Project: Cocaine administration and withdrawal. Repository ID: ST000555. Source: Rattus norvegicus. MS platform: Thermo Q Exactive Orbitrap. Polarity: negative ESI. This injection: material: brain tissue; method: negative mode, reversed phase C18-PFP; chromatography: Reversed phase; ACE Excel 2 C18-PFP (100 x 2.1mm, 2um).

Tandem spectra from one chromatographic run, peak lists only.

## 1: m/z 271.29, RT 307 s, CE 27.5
strong (>30%): 253.22 225.21
medium (5-30%): 254.27 226.19 141.10
weak (<5%): 252.33 112.96 269.19 271.29 138.99

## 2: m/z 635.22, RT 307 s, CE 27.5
strong (>30%): 407.25
medium (5-30%): 481.27 543.30 408.32 307.04 463.19 381.09
weak (<5%): 227.03 253.14 482.37

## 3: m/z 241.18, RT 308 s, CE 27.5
strong (>30%): 141.08

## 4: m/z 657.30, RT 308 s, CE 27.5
strong (>30%): 481.31 565.21 329.06 245.04
medium (5-30%): 482.35 566.20 253.20 403.12
weak (<5%): 380.96 254.25

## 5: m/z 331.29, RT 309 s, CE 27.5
strong (>30%): 313.27
medium (5-30%): 314.36 331.31
weak (<5%): 279.22

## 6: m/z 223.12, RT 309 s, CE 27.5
strong (>30%): 205.09
medium (5-30%): 223.20
weak (<5%): 203.19 82.93 179.18

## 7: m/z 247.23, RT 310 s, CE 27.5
strong (>30%): 203.09
medium (5-30%): 149.05
weak (<5%): 229.13

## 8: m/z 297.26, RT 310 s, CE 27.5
strong (>30%): 279.24
medium (5-30%): 169.15 185.03 197.16 280.17 251.25
weak (<5%): 179.11 237.23 183.08 252.29

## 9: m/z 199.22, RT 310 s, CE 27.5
strong (>30%): 199.11
weak (<5%): 181.21

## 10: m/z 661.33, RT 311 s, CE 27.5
strong (>30%): 433.23
medium (5-30%): 434.29 507.26 569.25 307.00 489.21 245.06 508.33
weak (<5%): 570.26

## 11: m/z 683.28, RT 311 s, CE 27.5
strong (>30%): 507.37 591.25 329.03 508.36
medium (5-30%): 245.03 592.37 279.23 403.03
weak (<5%): 415.21 330.16

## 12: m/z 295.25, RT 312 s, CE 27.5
strong (>30%): 277.22 251.11
medium (5-30%): 171.05 129.01 155.09 151.11 267.26 276.38 141.12 185.17

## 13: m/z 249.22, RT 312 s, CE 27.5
strong (>30%): 205.10
medium (5-30%): 231.23
weak (<5%): 151.15 229.04 206.20

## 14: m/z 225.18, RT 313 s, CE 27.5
strong (>30%): 225.13
weak (<5%): 207.14

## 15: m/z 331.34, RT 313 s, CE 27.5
strong (>30%): 313.26
medium (5-30%): 314.31 331.29

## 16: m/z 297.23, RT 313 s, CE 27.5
strong (>30%): 182.98 253.22
medium (5-30%): 155.16 139.06 254.29 297.18 184.00 279.28 197.99 233.29

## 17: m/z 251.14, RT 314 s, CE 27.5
strong (>30%): 206.16
medium (5-30%): 205.29 232.12 207.11 248.26
weak (<5%): 152.18

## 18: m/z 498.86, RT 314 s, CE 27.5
strong (>30%): 249.13 225.24 425.36 479.45
medium (5-30%): 481.34 454.55 427.62 426.29 411.36 461.51

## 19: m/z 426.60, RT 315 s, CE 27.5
strong (>30%): 319.31 368.17
medium (5-30%): 369.25 320.31 321.29 381.34 363.47
weak (<5%): 407.35 383.34 409.34

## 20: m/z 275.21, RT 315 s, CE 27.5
strong (>30%): 231.20
medium (5-30%): 177.09 257.27

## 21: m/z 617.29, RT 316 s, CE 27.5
strong (>30%): 314.99 240.95 301.20
medium (5-30%): 222.89 333.05 316.01 437.19 257.28
weak (<5%): 302.30 259.09

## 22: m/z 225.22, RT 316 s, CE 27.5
strong (>30%): 225.17 207.15 83.04
medium (5-30%): 177.93 197.41 147.27 207.94 159.89 208.92 204.96

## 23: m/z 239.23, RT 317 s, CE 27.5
strong (>30%): 239.15
medium (5-30%): 221.20
weak (<5%): 222.31 97.11 111.34 197.35 81.06

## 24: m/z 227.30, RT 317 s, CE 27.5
strong (>30%): 227.20
weak (<5%): 153.11 209.28 125.03

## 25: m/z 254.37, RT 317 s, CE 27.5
strong (>30%): 254.40 234.30 233.22
medium (5-30%): 235.23
weak (<5%): 197.30 183.17 95.00

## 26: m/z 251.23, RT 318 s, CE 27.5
strong (>30%): 233.14
medium (5-30%): 234.21 251.24 207.23
weak (<5%): 231.28 205.29

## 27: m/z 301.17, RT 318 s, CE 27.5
strong (>30%): 257.21
medium (5-30%): 203.24
weak (<5%): 283.21

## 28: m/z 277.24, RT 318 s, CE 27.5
strong (>30%): 233.18 259.18
medium (5-30%): 179.04 257.27
weak (<5%): 191.19 275.26 260.28 205.04

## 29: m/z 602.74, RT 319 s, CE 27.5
strong (>30%): 301.24 277.17 257.24
medium (5-30%): 302.20 278.24
weak (<5%): 203.28 283.14 500.36 258.18 542.45

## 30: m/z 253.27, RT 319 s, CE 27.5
strong (>30%): 253.25
medium (5-30%): 235.25

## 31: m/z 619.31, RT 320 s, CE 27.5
strong (>30%): 303.19 439.22 315.10 241.00
medium (5-30%): 304.35 440.37 259.22
weak (<5%): 223.04 316.15 333.24

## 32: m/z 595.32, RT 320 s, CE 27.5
strong (>30%): 279.20 415.16 315.01 240.97
medium (5-30%): 280.31 416.23 316.00
weak (<5%): 242.12 433.28 222.97

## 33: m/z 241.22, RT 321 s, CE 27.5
strong (>30%): 241.27
medium (5-30%): 223.24
weak (<5%): 224.28

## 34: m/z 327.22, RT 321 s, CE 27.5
strong (>30%): 283.18
medium (5-30%): 191.21
weak (<5%): 229.21

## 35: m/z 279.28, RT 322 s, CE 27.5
strong (>30%): 261.24
medium (5-30%): 262.29 259.22
weak (<5%): 279.33

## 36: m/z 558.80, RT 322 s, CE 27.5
strong (>30%): 427.37 329.16
medium (5-30%): 303.34 282.35 457.48 515.42 213.02 460.45 495.74 257.38

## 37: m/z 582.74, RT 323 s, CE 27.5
strong (>30%): 279.25

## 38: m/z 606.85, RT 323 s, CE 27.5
strong (>30%): 303.28 279.21
medium (5-30%): 304.25 259.26 280.23

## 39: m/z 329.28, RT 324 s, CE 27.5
strong (>30%): 285.17
medium (5-30%): 231.16
weak (<5%): 311.27 251.34

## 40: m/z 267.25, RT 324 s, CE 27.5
strong (>30%): 267.24 249.28
medium (5-30%): 250.31 95.00
weak (<5%): 142.18 139.92 96.93 110.99

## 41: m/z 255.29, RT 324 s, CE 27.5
strong (>30%): 255.24
medium (5-30%): 237.24
weak (<5%): 238.28

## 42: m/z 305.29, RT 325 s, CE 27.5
strong (>30%): 261.23
medium (5-30%): 287.23 262.29 207.21 303.25
weak (<5%): 285.31 288.38 289.24 191.12 219.11

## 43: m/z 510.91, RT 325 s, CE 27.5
strong (>30%): 281.30 282.31
medium (5-30%): 227.08
weak (<5%): 417.41 496.23 152.96 466.48 509.34 478.04 283.44

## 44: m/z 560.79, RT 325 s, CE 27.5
strong (>30%): 427.43
medium (5-30%): 279.00 281.30 428.25 457.14 296.16 297.33
weak (<5%): 280.15 517.14 529.68

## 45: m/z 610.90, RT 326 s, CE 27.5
strong (>30%): 305.23 281.21
medium (5-30%): 520.35 331.32 610.56 282.29 478.31 306.23 592.55
weak (<5%): 521.35

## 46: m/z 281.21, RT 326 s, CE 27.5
strong (>30%): 281.27 263.26
medium (5-30%): 264.27
weak (<5%): 112.85 97.00 245.45 261.06 140.88

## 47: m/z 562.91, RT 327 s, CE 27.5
strong (>30%): 281.30 430.28 517.48 483.29 545.41 367.03 500.80 299.32 428.17 325.20

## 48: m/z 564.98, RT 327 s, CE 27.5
strong (>30%): 281.43 282.30

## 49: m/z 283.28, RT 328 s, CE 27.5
strong (>30%): 264.27 283.36
medium (5-30%): 265.33
weak (<5%): 111.15 125.06 111.99

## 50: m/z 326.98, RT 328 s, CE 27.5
strong (>30%): 283.25 281.39 183.06 185.19 184.17 309.31
medium (5-30%): 327.11 186.19 199.03 310.35

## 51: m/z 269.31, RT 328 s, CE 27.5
strong (>30%): 269.18 251.27
weak (<5%): 252.20 126.98

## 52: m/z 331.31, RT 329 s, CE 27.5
strong (>30%): 287.31 313.26
medium (5-30%): 233.29 288.32 314.29
weak (<5%): 331.38

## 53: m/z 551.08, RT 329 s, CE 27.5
strong (>30%): 281.16 311.38 478.33 282.28 297.35 458.66 532.44 283.25
medium (5-30%): 515.62 506.69

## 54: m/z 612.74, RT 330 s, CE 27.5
strong (>30%): 479.30 612.61
medium (5-30%): 477.84 593.60 221.06 314.98 569.11 521.46 279.20 198.97

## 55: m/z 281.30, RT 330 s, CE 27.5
strong (>30%): 263.21 281.25
medium (5-30%): 264.38
weak (<5%): 182.29 261.31 262.23

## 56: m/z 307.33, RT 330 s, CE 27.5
strong (>30%): 289.30
medium (5-30%): 290.35 287.21
weak (<5%): 288.69 262.44 307.21 281.15

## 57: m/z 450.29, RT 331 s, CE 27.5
strong (>30%): 253.16
medium (5-30%): 254.24
weak (<5%): 196.06

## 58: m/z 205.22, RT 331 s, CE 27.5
strong (>30%): 205.15
weak (<5%): 189.11 190.17

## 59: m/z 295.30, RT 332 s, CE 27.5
strong (>30%): 277.21 177.16
medium (5-30%): 295.32 278.32
weak (<5%): 280.18 237.09 267.34 203.17 293.56 275.26

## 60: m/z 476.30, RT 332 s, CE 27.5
strong (>30%): 279.30
